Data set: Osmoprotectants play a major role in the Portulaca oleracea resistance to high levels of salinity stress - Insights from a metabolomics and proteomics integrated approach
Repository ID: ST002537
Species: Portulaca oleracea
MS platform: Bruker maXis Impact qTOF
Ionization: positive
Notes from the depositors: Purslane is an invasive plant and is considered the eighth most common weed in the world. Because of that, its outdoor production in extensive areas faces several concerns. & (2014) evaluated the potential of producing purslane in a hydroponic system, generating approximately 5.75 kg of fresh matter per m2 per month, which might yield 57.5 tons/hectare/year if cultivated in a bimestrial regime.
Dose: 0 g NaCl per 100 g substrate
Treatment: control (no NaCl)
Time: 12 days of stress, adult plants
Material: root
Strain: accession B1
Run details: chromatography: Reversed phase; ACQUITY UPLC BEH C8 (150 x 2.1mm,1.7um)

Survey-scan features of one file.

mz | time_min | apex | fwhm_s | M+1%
159.0 | 13.07 | 1.4e3 | 4 | -
132.0 | 13.08 | 1.4e3 | 5 | -
225.1 | 13.10 | 1.5e3 | 3 | -
119.1 | 13.12 | 1.1e3 | 2 | -
105.0 | 13.15 | 2.0e3 | 14 | -
132.0 | 13.16 | 1.6e3 | 4 | -
144.0 | 13.16 | 1.3e3 | 4 | -
160.0 | 13.17 | 1.8e3 | 18 | -
144.0 | 13.19 | 1.3e3 | 3 | -
226.2 | 13.21 | 1.7e3 | 4 | -
78.0 | 13.21 | 2.2e3 | 3 | -
225.1 | 13.21 | 1.7e3 | 1 | -
264.0 | 13.22 | 2.1e3 | 3 | -
323.1 | 13.23 | 2.0e3 | 5 | -
482.1 | 13.23 | 1.4e3 | 3 | -
394.1 | 13.24 | 2.2e3 | 3 | -
225.1 | 13.26 | 1.3e3 | 4 | -
287.1 | 13.29 | 1.6e3 | 2 | -
116.0 | 13.30 | 1.3e3 | 2 | -
149.0 | 13.31 | 1.6e3 | 7 | -
100.1 | 13.32 | 1.9e3 | 4 | -
144.0 | 13.34 | 2.1e3 | 18 | -
158.2 | 13.34 | 1.3e3 | 3 | -
225.1 | 13.41 | 1.5e3 | 9 | -
241.9 | 13.41 | 1.1e3 | 2 | -
371.3 | 13.47 | 2.1e3 | 5 | -
203.0 | 13.48 | 1.5e3 | 7 | -
160.0 | 13.49 | 1.7e3 | 6 | -
194.1 | 13.50 | 2.3e3 | 26 | -
243.9 | 13.50 | 1.6e3 | 19 | -
259.9 | 13.50 | 1.3e3 | 3 | -
105.0 | 13.51 | 1.8e3 | 20 | -
149.0 | 13.51 | 1.7e3 | 7 | -
233.9 | 13.54 | 1.2e3 | 3 | -
149.0 | 13.60 | 1.4e3 | 3 | -
394.1 | 13.62 | 2.3e3 | 6 | -
538.0 | 13.62 | 1.9e3 | 4 | -
282.0 | 13.62 | 1.8e3 | 3 | -
345.1 | 13.62 | 1.9e3 | 4 | -
162.0 | 13.65 | 1.3e3 | 4 | -
233.9 | 13.68 | 1.5e3 | 3 | -
114.0 | 13.72 | 1.7e3 | 7 | -
105.0 | 13.75 | 1.4e3 | 5 | -
338.3 | 13.75 | 1.7e3 | 10 | -
259.9 | 13.76 | 1.3e3 | 2 | -
114.0 | 13.77 | 1.4e3 | 6 | -
225.1 | 13.78 | 1.4e3 | 16 | -
96.5 | 13.79 | 1.8e3 | 12 | -
86.5 | 13.82 | 1.7e3 | 2 | -
193.0 | 13.83 | 1.3e3 | 3 | -
149.0 | 13.87 | 1.3e3 | 2 | -
453.2 | 13.87 | 1.9e3 | 21 | -
241.9 | 13.88 | 1.3e3 | 2 | -
95.5 | 13.91 | 1.4e3 | 4 | -
263.9 | 13.91 | 1.7e3 | 5 | -
96.5 | 13.91 | 1.6e3 | 4 | -
79.0 | 13.98 | 1.8e3 | 17 | -
225.1 | 13.98 | 1.5e3 | 6 | -
133.9 | 13.98 | 1.5e3 | 2 | -
195.1 | 14.02 | 2.2e3 | 5 | -
323.1 | 14.03 | 1.4e3 | 3 | -
139.0 | 14.03 | 1.2e3 | 3 | -
117.0 | 14.05 | 1.1e3 | 2 | -
284.9 | 14.07 | 1.9e3 | 13 | -
96.5 | 14.09 | 1.4e3 | 3 | -
99.0 | 14.10 | 1.5e3 | 5 | -
263.9 | 14.11 | 1.9e3 | 11 | -
162.0 | 14.11 | 1.8e3 | 25 | -
245.9 | 14.11 | 1.6e3 | 8 | -
215.9 | 14.11 | 1.4e3 | 7 | -
149.0 | 14.14 | 1.8e3 | 14 | -
86.5 | 14.14 | 1.6e3 | 15 | -
124.1 | 14.16 | 1.5e3 | 9 | -
436.1 | 14.18 | 1.8e3 | 7 | -
657.2 | 14.18 | 1.3e3 | 4 | -
225.1 | 14.18 | 1.6e3 | 16 | -
331.0 | 14.19 | 1.9e3 | 6 | -
308.0 | 14.19 | 1.6e3 | 2 | -
667.3 | 14.19 | 1.4e3 | 4 | -
349.0 | 14.20 | 1.8e3 | 7 | -
607.1 | 14.20 | 1.4e3 | 3 | -
539.0 | 14.20 | 1.6e3 | 9 | -
699.2 | 14.20 | 1.4e3 | 2 | -
561.0 | 14.20 | 1.4e3 | 4 | -
742.2 | 14.21 | 2.3e3 | 5 | -
326.0 | 14.21 | 1.9e3 | 7 | -
481.1 | 14.22 | 2.3e3 | 8 | -
720.2 | 14.22 | 2.3e3 | 4 | -
340.2 | 14.22 | 2.1e3 | 5 | -
463.1 | 14.22 | 2.0e3 | 6 | -
381.1 | 14.22 | 1.3e3 | 2 | -
801.1 | 14.22 | 1.3e3 | 5 | -
113.1 | 14.22 | 1.7e3 | 6 | -
378.1 | 14.22 | 1.7e3 | 5 | -
395.1 | 14.23 | 2.3e3 | 8 | -
241.1 | 14.24 | 1.8e3 | 7 | -
540.0 | 14.25 | 2.2e3 | 9 | -
399.4 | 14.27 | 1.4e3 | 3 | -
109.0 | 14.32 | 1.4e3 | 2 | -
97.5 | 14.34 | 2.1e3 | 3 | -
453.2 | 14.36 | 1.9e3 | 22 | -
225.1 | 14.36 | 1.4e3 | 2 | -
141.1 | 14.36 | 1.7e3 | 11 | -
86.5 | 14.36 | 1.5e3 | 4 | -
149.0 | 14.37 | 1.8e3 | 7 | -
280.3 | 14.38 | 1.9e3 | 10 | -
201.0 | 14.38 | 1.8e3 | 3 | -
183.0 | 14.38 | 1.6e3 | 2 | -
112.0 | 14.40 | 1.9e3 | 1 | -
99.0 | 14.40 | 1.7e3 | 11 | -
109.0 | 14.40 | 1.4e3 | 5 | -
149.0 | 14.41 | 1.7e3 | 5 | -
479.2 | 14.41 | 1.4e3 | 3 | -
225.1 | 14.42 | 1.5e3 | 3 | -
90.0 | 14.44 | 1.6e3 | 2 | -
100.0 | 14.45 | 1.8e3 | 24 | -
133.9 | 14.45 | 1.6e3 | 16 | -
134.0 | 14.46 | 1.6e3 | 5 | -
117.5 | 14.48 | 1.3e3 | 3 | -
443.2 | 14.48 | 2.1e3 | 4 | -
465.2 | 14.48 | 1.6e3 | 4 | -
112.0 | 14.49 | 2.0e3 | 21 | -
235.9 | 14.49 | 1.4e3 | 11 | -
146.0 | 14.51 | 1.6e3 | 9 | -
215.9 | 14.52 | 1.8e3 | 32 | -
134.0 | 14.54 | 1.8e3 | 13 | -
369.4 | 14.55 | 1.6e3 | 9 | -
117.5 | 14.55 | 1.5e3 | 4 | -
117.0 | 14.56 | 1.9e3 | 37 | -
86.5 | 14.56 | 1.3e3 | 6 | -
88.5 | 14.57 | 1.7e3 | 4 | -
98.5 | 14.61 | 1.5e3 | 3 | -
79.0 | 14.62 | 2.2e3 | 43 | -
279.2 | 14.64 | 1.7e3 | 5 | -
99.0 | 14.65 | 1.9e3 | 21 | -
226.2 | 14.67 | 1.4e3 | 4 | -
185.0 | 14.67 | 1.9e3 | 24 | -
97.5 | 14.68 | 1.6e3 | 6 | -
109.0 | 14.70 | 1.4e3 | 13 | -
479.2 | 14.71 | 1.8e3 | 29 | -
101.1 | 14.72 | 1.8e3 | 8 | -
235.2 | 14.72 | 2.2e3 | 3 | -
323.1 | 14.72 | 1.6e3 | 2 | -
258.9 | 14.74 | 1.8e3 | 3 | -
201.0 | 14.74 | 2.1e3 | 35 | -
162.0 | 14.75 | 2.3e3 | 43 | -
312.4 | 14.75 | 2.0e3 | 15 | -
185.0 | 14.76 | 1.9e3 | 8 | -
133.9 | 14.76 | 1.3e3 | 3 | -
457.3 | 14.76 | 2.1e3 | 4 | -
100.1 | 14.78 | 1.7e3 | 4 | -
139.0 | 14.78 | 1.4e3 | 7 | -
309.1 | 14.78 | 1.3e3 | 3 | -
121.1 | 14.79 | 1.3e3 | 4 | -
708.5 | 14.80 | 1.3e3 | 2 | -
101.1 | 14.82 | 1.8e3 | 3 | -
281.2 | 14.82 | 1.4e3 | 6 | -
112.0 | 14.83 | 1.5e3 | 2 | -
226.2 | 14.85 | 1.2e3 | 7 | -
291.3 | 14.86 | 1.5e3 | 4 | -
321.3 | 14.86 | 1.4e3 | 2 | -
87.0 | 14.88 | 1.3e3 | 2 | -
178.1 | 14.88 | 1.9e3 | 13 | -
133.9 | 14.88 | 1.6e3 | 7 | -
309.1 | 14.89 | 1.4e3 | 3 | -
183.0 | 14.92 | 2.0e3 | 28 | -
323.1 | 14.92 | 1.8e3 | 8 | -
100.1 | 14.92 | 1.6e3 | 8 | -
85.1 | 14.97 | 2.2e3 | 8 | -
121.1 | 14.97 | 1.6e3 | 7 | -
79.0 | 14.98 | 1.2e3 | 3 | -
378.2 | 14.99 | 1.9e3 | 6 | -
281.2 | 15.00 | 1.9e3 | 3 | -
360.1 | 15.00 | 1.7e3 | 5 | -
222.0 | 15.00 | 1.6e3 | 9 | -
345.1 | 15.01 | 1.6e3 | 5 | -
238.1 | 15.01 | 1.2e3 | 4 | -
522.1 | 15.01 | 2.0e3 | 7 | -
383.2 | 15.02 | 1.9e3 | 4 | -
312.4 | 15.02 | 1.6e3 | 3 | -
477.8 | 15.02 | 1.0e3 | 2 | -
320.3 | 15.03 | 1.4e3 | 2 | -
121.1 | 15.06 | 1.4e3 | 2 | -
294.1 | 15.08 | 1.9e3 | 4 | -
481.0 | 15.08 | 1.2e3 | 2 | -
446.7 | 15.08 | 1.5e3 | 2 | -
288.1 | 15.08 | 1.4e3 | 3 | -
672.5 | 15.08 | 1.3e3 | 6 | -
280.2 | 15.09 | 2.0e3 | 8 | -
162.0 | 15.09 | 1.7e3 | 3 | -
447.2 | 15.09 | 1.6e3 | 2 | -
318.1 | 15.09 | 1.9e3 | 4 | -
580.3 | 15.09 | 1.9e3 | 4 | -
420.1 | 15.09 | 1.8e3 | 4 | -
256.3 | 15.13 | 1.5e3 | 5 | -
245.9 | 15.15 | 1.4e3 | 4 | -
130.2 | 15.16 | 1.6e3 | 4 | -
100.1 | 15.17 | 1.6e3 | 5 | -
279.2 | 15.17 | 1.1e3 | 3 | -
310.3 | 15.17 | 1.5e3 | 11 | -
